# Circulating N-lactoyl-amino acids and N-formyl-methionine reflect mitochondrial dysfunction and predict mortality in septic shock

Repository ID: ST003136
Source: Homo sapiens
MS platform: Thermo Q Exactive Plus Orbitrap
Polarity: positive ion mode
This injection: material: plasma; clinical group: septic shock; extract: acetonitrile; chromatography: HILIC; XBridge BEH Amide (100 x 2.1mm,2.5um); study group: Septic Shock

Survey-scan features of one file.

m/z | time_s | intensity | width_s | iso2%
275.123 | 266 | 1.2e5 | 7 | -
134.118 | 266 | 1.2e5 | 41 | -
197.078 | 266 | 1.0e5 | 4 | -
115.075 | 266 | 9.7e4 | 6 | -
127.050 | 266 | 7.8e4 | 7 | -
450.259 | 266 | 7.1e4 | 5 | -
123.055 | 266 | 6.5e4 | 26 | -
97.065 | 266 | 6.0e4 | 6 | -
483.260 | 266 | 5.7e4 | 8 | -
297.106 | 266 | 5.6e4 | 6 | -
158.081 | 266 | 5.4e4 | 14 | -
192.039 | 266 | 5.1e4 | 6 | -
210.079 | 266 | 4.9e4 | 6 | -
840.364 | 266 | 4.7e4 | 16 | -
348.238 | 266 | 4.4e4 | 5 | -
236.021 | 266 | 4.2e4 | 6 | -
257.113 | 266 | 4.1e4 | 5 | -
222.121 | 266 | 4.1e4 | 6 | -
653.244 | 266 | 4.1e4 | 12 | -
317.149 | 266 | 3.9e4 | 5 | -
689.301 | 266 | 3.9e4 | 5 | -
144.927 | 266 | 3.5e4 | 17 | -
460.148 | 266 | 3.4e4 | 5 | -
231.134 | 267 | 1.5e5 | 6 | -
234.024 | 267 | 1.3e5 | 7 | -
156.065 | 267 | 1.1e5 | 6 | -
174.050 | 267 | 1.1e5 | 5 | -
188.128 | 267 | 8.4e4 | 7 | -
82.065 | 267 | 5.8e4 | 7 | -
131.084 | 267 | 5.6e4 | 6 | -
408.069 | 267 | 5.5e4 | 5 | -
438.166 | 267 | 5.0e4 | 6 | -
759.285 | 267 | 4.9e4 | 6 | -
291.983 | 267 | 4.8e4 | 5 | -
237.019 | 267 | 4.2e4 | 6 | -
148.097 | 268 | 9.0e5 | 7 | -
80.948 | 268 | 3.6e5 | 30 | -
186.112 | 268 | 3.6e5 | 6 | -
172.097 | 268 | 2.8e5 | 10 | -
353.191 | 268 | 1.8e5 | 10 | -
233.113 | 268 | 9.8e4 | 10 | -
89.071 | 268 | 6.4e4 | 38 | -
206.040 | 270 | 2.8e5 | 6 | -
189.087 | 270 | 1.8e5 | 6 | -
120.066 | 270 | 1.0e5 | 6 | -
215.102 | 270 | 9.9e4 | 7 | -
96.922 | 270 | 7.1e4 | 30 | -
585.270 | 270 | 5.5e4 | 7 | -
73.076 | 270 | 4.9e4 | 29 | -
330.059 | 270 | 4.5e4 | 7 | -
658.259 | 270 | 4.0e4 | 6 | -
146.081 | 271 | 9.5e5 | 6 | -
175.058 | 271 | 6.0e5 | 6 | -
186.076 | 271 | 4.1e5 | 10 | -
211.069 | 271 | 3.8e5 | 5 | -
138.055 | 271 | 3.1e5 | 12 | 44
129.102 | 271 | 3.0e5 | 8 | -
184.058 | 271 | 2.4e5 | 6 | -
162.076 | 271 | 2.1e5 | 6 | -
128.070 | 271 | 1.7e5 | 17 | -
230.139 | 271 | 1.4e5 | 7 | -
126.055 | 271 | 1.4e5 | 13 | -
235.071 | 271 | 1.0e5 | 7 | -
465.169 | 271 | 8.6e4 | 5 | -
415.114 | 271 | 7.8e4 | 5 | -
302.037 | 271 | 7.4e4 | 11 | -
255.095 | 271 | 7.2e4 | 7 | -
188.049 | 271 | 7.2e4 | 6 | -
324.080 | 271 | 6.6e4 | 6 | -
203.081 | 271 | 6.3e4 | 8 | -
95.060 | 271 | 4.9e4 | 19 | -
199.058 | 271 | 4.9e4 | 5 | -
101.035 | 271 | 3.8e4 | 23 | -
132.066 | 272 | 8.1e5 | 6 | -
168.063 | 272 | 5.8e5 | 5 | -
262.038 | 272 | 5.3e5 | 10 | -
114.091 | 272 | 4.5e5 | 70 | -
187.058 | 272 | 3.3e5 | 5 | -
154.047 | 272 | 3.3e5 | 6 | -
306.002 | 272 | 2.8e5 | 8 | -
204.044 | 272 | 2.5e5 | 6 | -
144.065 | 272 | 2.3e5 | 11 | -
148.114 | 272 | 2.0e5 | 22 | -
165.076 | 272 | 1.2e5 | 8 | -
430.161 | 272 | 1.0e5 | 7 | -
147.022 | 272 | 9.5e4 | 7 | -
217.118 | 272 | 9.4e4 | 7 | -
284.020 | 272 | 9.0e4 | 8 | -
182.102 | 272 | 8.6e4 | 5 | -
72.044 | 272 | 8.5e4 | 10 | -
120.102 | 272 | 8.2e4 | 6 | -
215.064 | 272 | 8.0e4 | 5 | -
279.031 | 272 | 7.9e4 | 6 | -
176.029 | 272 | 7.4e4 | 6 | -
100.039 | 272 | 6.4e4 | 23 | -
327.983 | 272 | 6.4e4 | 6 | -
321.976 | 272 | 4.8e4 | 6 | -
185.128 | 272 | 3.9e4 | 19 | -
263.056 | 272 | 3.8e4 | 7 | -
245.113 | 272 | 3.7e4 | 5 | -
